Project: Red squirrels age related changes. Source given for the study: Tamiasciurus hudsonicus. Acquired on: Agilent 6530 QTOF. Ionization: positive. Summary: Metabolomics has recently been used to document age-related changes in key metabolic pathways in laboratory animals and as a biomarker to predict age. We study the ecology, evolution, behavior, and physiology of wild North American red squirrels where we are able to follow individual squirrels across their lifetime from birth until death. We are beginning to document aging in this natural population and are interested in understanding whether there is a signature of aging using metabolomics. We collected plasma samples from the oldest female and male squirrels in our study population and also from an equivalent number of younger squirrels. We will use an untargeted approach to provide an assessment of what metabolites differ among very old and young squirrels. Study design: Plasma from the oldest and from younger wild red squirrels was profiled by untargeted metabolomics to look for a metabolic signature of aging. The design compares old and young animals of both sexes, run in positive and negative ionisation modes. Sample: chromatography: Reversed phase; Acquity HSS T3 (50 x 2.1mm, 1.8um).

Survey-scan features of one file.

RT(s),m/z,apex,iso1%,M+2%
769,543.284,1.5e4,9,-
769,543.034,1.2e4,96,-
769,543.786,4.6e3,-,-
769,556.253,3.1e3,56,-
770,552.260,5.5e3,42,-
770,331.117,4.9e3,20,-
770,556.001,3.1e3,90,-
770,730.354,5.3e3,125,-
770,552.008,4.2e3,98,-
771,399.229,4.9e3,37,-
772,964.462,4.3e3,61,20
772,482.735,1.8e4,55,-
772,493.726,3.9e3,55,-
772,501.709,3.1e3,62,-
773,886.427,3.9e3,85,-
776,717.132,3.9e3,48,-
777,574.106,7.6e3,-,-
777,717.382,7.1e3,49,-
777,574.305,6.9e3,-,-
777,717.632,5.8e3,-,-
777,573.906,4.9e3,21,-
777,574.506,3.9e3,-,-
778,655.529,4.4e3,-,-
778,655.729,4.2e3,-,-
778,819.412,4.1e3,-,-
778,819.159,3.4e3,102,-
780,729.857,4.3e3,87,-
780,479.581,3.3e3,92,-
780,492.229,6.7e3,71,-
780,302.233,3.2e3,24,-
781,486.905,4.2e3,77,-
781,497.552,3.3e3,63,-
786,704.397,3.6e3,44,14
788,657.349,5.3e3,76,-
790,225.113,3.5e3,-,-
791,683.956,4.1e3,-,-
792,683.756,3.2e3,-,-
792,591.319,9.1e3,41,-
792,634.356,6.4e3,70,-
793,723.864,4.6e3,-,-
793,269.141,4.3e3,18,-
793,291.032,3.4e3,-,-
794,138.034,7.4e3,-,-
794,237.114,7.1e3,-,-
794,307.089,7.0e3,-,-
794,159.117,4.7e3,-,-
794,723.365,3.2e3,55,-
794,347.162,3.1e3,-,-
794,205.123,2.0e4,14,5
794,275.065,7.4e3,-,-
794,723.614,5.0e3,52,-
795,222.149,3.7e3,-,-
795,646.322,3.0e3,121,-
796,464.193,2.0e4,29,5
796,646.572,4.9e3,51,-
797,609.078,1.1e4,89,-
797,811.769,3.5e3,158,-
797,224.127,3.1e3,-,-
798,609.327,1.5e4,38,-
798,593.333,3.8e3,35,-
803,177.127,5.3e3,-,-
806,236.129,3.4e3,-,-
808,143.960,4.9e3,-,-
812,882.463,1.6e4,149,-
812,671.841,3.0e3,52,-
813,143.963,4.7e3,-,-
813,184.991,4.3e3,-,-
815,361.202,7.1e3,26,-
815,383.185,3.0e3,24,-
816,369.146,3.0e3,-,-
817,143.960,4.7e3,-,-
819,946.012,8.0e3,113,-
819,483.246,6.3e3,-,-
819,482.995,5.8e3,54,-
819,486.988,3.1e3,45,-
820,347.161,1.4e4,20,-
822,236.073,7.8e3,-,-
822,214.090,7.4e3,-,-
823,367.210,5.2e3,23,-
823,224.128,3.2e3,-,-
825,851.063,1.4e4,133,-
825,889.216,7.6e3,-,-
825,741.182,3.2e3,-,-
826,889.615,2.1e4,13,-
826,889.814,1.9e4,-,-
826,889.416,1.6e4,26,-
826,890.014,1.4e4,-,-
826,741.347,9.2e3,106,-
826,890.213,8.5e3,-,-
826,858.392,5.5e3,153,-
826,741.513,1.1e4,69,-
826,464.218,4.4e3,35,-
827,227.126,5.6e3,15,-
827,249.111,3.8e3,-,-
828,583.295,6.2e3,-,-
828,728.870,8.5e3,51,-
828,583.098,4.0e3,-,-
829,728.620,5.6e3,141,-
829,583.497,5.4e3,-,-
829,583.697,3.2e3,-,-
831,622.018,3.4e3,91,-
835,185.117,1.3e4,13,-
835,203.128,7.0e3,-,-
837,678.358,4.9e3,59,-
838,678.105,3.2e3,134,-
842,385.200,2.0e4,22,-
842,367.210,1.1e4,28,10
844,681.724,3.0e3,-,-
845,671.676,5.3e3,109,-
847,347.160,1.8e4,20,-
850,689.841,1.3e4,47,-
850,919.117,3.3e3,145,-
850,689.592,8.5e3,117,-
850,565.261,3.3e3,30,15
851,769.069,6.3e3,128,-
851,287.132,3.0e3,32,34
853,315.135,4.5e3,26,-
853,756.182,4.3e3,-,-
853,755.785,5.1e3,-,-
854,670.993,7.2e3,105,-
854,678.318,4.2e3,116,-
854,756.383,3.6e3,-,-
854,755.983,6.1e3,-,-
854,678.324,4.2e3,116,-
854,756.188,4.1e3,-,-
856,217.086,5.9e3,18,-
859,719.800,7.7e3,16,-
859,241.142,6.7e3,15,-
859,720.200,6.5e3,-,-
859,209.117,3.9e3,-,-
860,720.000,8.9e3,-,-
860,719.601,4.1e3,52,-
860,720.400,3.8e3,-,-
861,252.157,3.2e3,-,-
861,158.007,3.2e3,-,-
862,248.168,3.1e3,-,-
862,237.116,3.0e3,-,-
863,277.106,4.7e3,-,-
864,367.210,5.3e3,19,-
865,858.795,1.5e4,-,-
866,858.394,2.3e4,11,-
866,858.196,2.1e4,23,-
866,858.595,2.1e4,7,-
866,858.993,9.0e3,-,-
866,857.997,8.2e3,-,-
866,263.128,4.3e3,-,-
866,247.133,4.2e3,-,-
867,163.112,1.2e4,15,-
867,265.144,9.6e3,16,6
867,264.136,8.9e3,-,-
867,287.126,7.1e3,16,-
870,197.116,6.5e3,12,-
875,314.234,3.6e3,-,-
875,213.147,5.3e3,-,-
878,761.397,5.4e3,93,-
878,315.135,6.8e3,23,-
878,143.960,6.2e3,-,-
879,273.221,3.3e3,25,-
882,830.430,9.3e3,125,-
882,837.761,4.0e3,144,-
882,261.111,1.4e4,15,-
882,837.752,4.2e3,138,-
883,367.209,5.1e3,19,11
883,182.118,5.0e3,-,-
886,358.259,3.4e3,19,-
888,59.050,5.1e3,-,-
888,149.022,1.1e4,11,-
888,115.112,3.6e3,-,-
889,223.099,7.9e3,-,-
889,191.164,7.2e3,-,-
890,315.121,4.1e3,20,-
890,192.140,8.9e3,-,-
891,238.178,3.5e3,-,-
892,321.132,4.0e3,18,-
895,143.960,5.5e3,-,-
898,221.116,4.2e3,-,-
898,199.133,3.1e3,-,-
898,181.121,3.0e3,16,-
900,790.684,5.1e3,68,-
901,790.935,5.0e3,-,-
902,143.959,5.8e3,-,-
906,107.029,3.3e3,-,-
909,209.116,4.0e3,-,-
909,245.079,1.7e4,18,-
909,177.057,6.2e3,-,-
909,209.118,4.1e3,-,-
909,223.100,3.8e3,-,-
910,167.014,5.4e3,-,-
912,657.685,4.3e3,111,-
913,347.187,4.4e3,23,-
914,142.966,5.1e3,-,-
916,241.178,1.1e4,13,-
917,695.563,1.3e4,-,-
917,579.305,4.6e3,167,-
917,315.121,4.3e3,-,-
918,695.163,1.6e4,18,-
918,695.763,8.5e3,-,-
918,143.960,5.8e3,-,-
918,868.954,5.2e3,16,-
918,868.702,4.7e3,82,-
918,490.207,3.7e3,32,-
918,695.363,1.6e4,-,-
918,579.470,6.7e3,106,-
919,694.964,7.8e3,62,-
921,301.076,6.4e3,19,35
922,233.118,1.2e4,18,7
924,489.174,4.9e3,-,-
926,413.139,7.2e3,-,-
926,180.136,1.1e4,-,-
927,357.206,3.2e3,31,-
927,271.206,1.2e4,21,-
928,271.065,4.5e3,21,-
929,328.248,7.6e3,-,-
930,219.138,9.1e3,17,-
931,367.210,1.8e4,19,-
932,143.964,4.8e3,-,-
933,201.047,3.9e3,15,41
933,315.122,3.4e3,-,-
935,317.137,1.4e4,20,-
935,167.025,6.1e3,-,-
935,149.020,4.2e3,-,-
935,129.128,3.0e3,-,-
937,328.249,4.9e3,31,-
937,547.959,3.0e3,101,-
938,423.171,3.8e3,32,38
938,555.286,3.1e3,72,-
938,821.434,7.2e3,94,-
942,172.977,1.2e4,-,-
946,374.025,3.9e3,-,-
947,664.543,4.0e3,-,-
947,829.930,8.5e3,17,-
948,664.143,8.4e3,-,-
948,663.744,5.0e3,46,-
948,663.943,8.7e3,15,-
948,829.679,8.4e3,84,-
948,664.344,7.3e3,-,-
948,829.429,4.9e3,84,-
949,315.124,1.4e4,18,-
949,127.112,3.0e3,-,-
950,149.017,3.2e3,-,-
951,167.019,5.7e3,-,-
951,247.131,5.4e3,-,-
952,317.137,5.8e3,20,-
952,160.545,4.1e3,19,-
953,241.110,5.1e3,-,-
953,181.086,1.4e4,13,-
953,138.550,5.2e3,-,-
953,336.054,4.0e3,-,-
955,230.094,1.4e4,-,-
956,274.185,3.4e3,-,-
956,277.143,3.1e3,-,-
956,248.129,7.0e3,-,-
956,367.075,6.2e3,21,45
956,326.048,6.1e3,23,-
956,499.145,4.9e3,35,11
956,310.077,4.8e3,33,-
957,315.120,1.6e4,20,-
957,185.097,1.5e4,16,-
957,135.029,7.2e3,13,-
957,315.054,6.4e3,-,-
957,127.112,4.5e3,-,-
957,275.068,4.0e3,-,-
957,155.542,1.6e4,20,-
957,357.066,3.2e3,25,-
957,333.095,3.1e3,22,-
958,237.147,4.5e3,16,-
960,226.181,2.2e4,16,-
962,371.241,6.0e3,26,-
962,317.137,4.3e3,25,-
962,647.457,3.1e3,-,-
963,862.945,9.8e3,87,-
963,739.667,6.0e3,-,-
963,740.233,5.7e3,-,-
963,739.951,9.6e3,-,-
963,740.092,7.2e3,-,-
963,223.133,6.6e3,-,-
963,740.375,3.2e3,-,-
963,121.099,3.1e3,-,-
964,739.809,8.9e3,-,-
964,862.779,6.9e3,150,-
964,245.116,5.3e3,-,-
972,274.183,4.2e3,-,-
973,167.016,5.6e3,-,-
975,143.960,6.4e3,-,-
975,259.131,3.2e3,-,-
977,121.099,6.3e3,13,-
978,250.178,1.4e4,-,-
980,344.244,8.3e3,24,-
981,144.020,4.6e3,-,-
981,519.201,4.0e3,35,-
982,183.081,3.1e3,16,-
984,777.695,1.0e4,19,-
984,317.137,6.8e3,18,-
985,351.216,2.9e3,-,-
986,371.241,3.4e3,28,-
988,437.152,5.2e3,27,36
989,285.081,3.2e3,17,-
991,330.265,5.2e3,-,-
991,275.127,4.3e3,17,-
992,211.131,3.7e3,-,-
994,121.099,6.6e3,14,-
995,365.169,3.8e3,20,-
995,193.120,3.4e3,-,-
995,344.244,1.9e4,23,4
995,327.217,1.1e4,19,-
995,291.196,5.4e3,-,-
995,167.106,3.9e3,17,-
996,309.206,6.8e3,23,-
998,409.163,2.2e4,25,5
998,387.181,1.3e4,24,-
998,404.207,7.5e3,-,-
1000,167.016,6.2e3,-,-
1001,277.144,4.3e3,23,-
1003,317.137,7.5e3,21,-
1003,299.140,5.1e3,-,-
1003,253.142,5.5e3,-,-
1004,327.217,1.2e4,21,5
1004,291.196,8.1e3,25,9
1005,344.244,8.6e3,23,-
1005,309.206,4.3e3,25,-
1006,342.265,6.3e3,-,-
1007,265.142,8.5e3,17,-
1007,194.118,4.4e3,-,-
1007,225.149,3.9e3,-,-
1013,393.225,4.6e3,-,-
1014,743.385,5.4e3,86,-
1015,342.265,1.7e4,20,-
1015,343.266,4.0e3,-,-
1016,299.145,3.1e3,27,-
1018,96.962,3.7e3,-,-
1029,257.173,4.2e3,19,-
1031,274.275,1.7e4,21,-
1034,97.969,6.2e3,-,-
1035,276.199,4.3e3,-,-
1035,265.144,3.0e3,-,-
1037,207.136,3.5e3,17,-
1038,193.122,3.2e3,-,-
1038,415.155,3.1e3,-,-
1041,349.203,3.1e3,27,-
1041,371.185,3.1e3,-,-
1044,143.961,7.0e3,-,-
1044,370.088,3.5e3,22,42
1046,283.242,4.5e3,22,-
1047,300.200,1.0e4,-,-
1048,333.169,2.2e4,16,-
1048,311.189,1.7e4,21,5
1048,334.172,4.1e3,-,-
1048,289.216,3.3e3,25,-
1048,230.249,1.0e4,-,-
1051,186.985,3.0e3,-,-
1052,158.055,1.5e4,22,-
1052,149.060,1.1e4,12,-
1052,143.962,7.4e3,-,-
1052,279.055,6.0e3,15,-
1052,234.590,5.8e3,-,-
1052,193.122,3.1e3,-,-
1052,217.084,5.9e3,15,-
1054,277.180,4.5e3,26,-
1055,317.176,5.2e3,-,-
1055,249.148,3.6e3,-,-
1056,290.270,2.0e4,18,3
1057,274.274,4.8e3,23,-
1058,110.009,4.6e3,-,-
1058,158.009,3.1e3,-,-
1059,334.296,4.6e3,-,-
1060,409.165,3.2e3,-,-
1061,375.215,3.2e3,23,-
1061,332.251,4.6e3,-,-
1061,223.169,3.3e3,-,-
1062,331.249,2.2e4,16,-
1062,295.227,1.6e4,22,5
1062,313.237,4.4e3,-,-
1062,185.104,3.8e3,20,-
1062,813.167,7.1e3,-,-
1063,928.909,1.0e4,14,-
1063,812.918,9.3e3,-,-
1063,929.052,9.0e3,-,-
1063,172.170,8.7e3,-,-
1063,928.631,8.1e3,-,-
1063,929.192,7.8e3,-,-
1063,929.335,5.4e3,-,-
1063,929.474,4.1e3,-,-
1063,813.423,3.6e3,-,-
1063,335.222,3.5e3,-,-
1063,307.189,3.0e3,-,-
1063,932.054,3.0e3,-,-
1063,812.796,9.1e3,56,-
1063,813.045,9.1e3,-,-
1063,815.670,4.1e3,-,-
1063,812.544,3.4e3,-,-
1063,815.790,3.3e3,-,-
1064,928.768,9.4e3,-,-
1064,928.484,3.8e3,-,-
1064,393.225,5.8e3,-,-
1064,249.182,3.7e3,19,-
1064,815.543,3.6e3,60,-
1065,303.123,3.0e3,-,-
1067,113.964,4.0e3,-,-
1068,277.107,4.2e3,19,-
1069,168.983,3.3e3,-,-
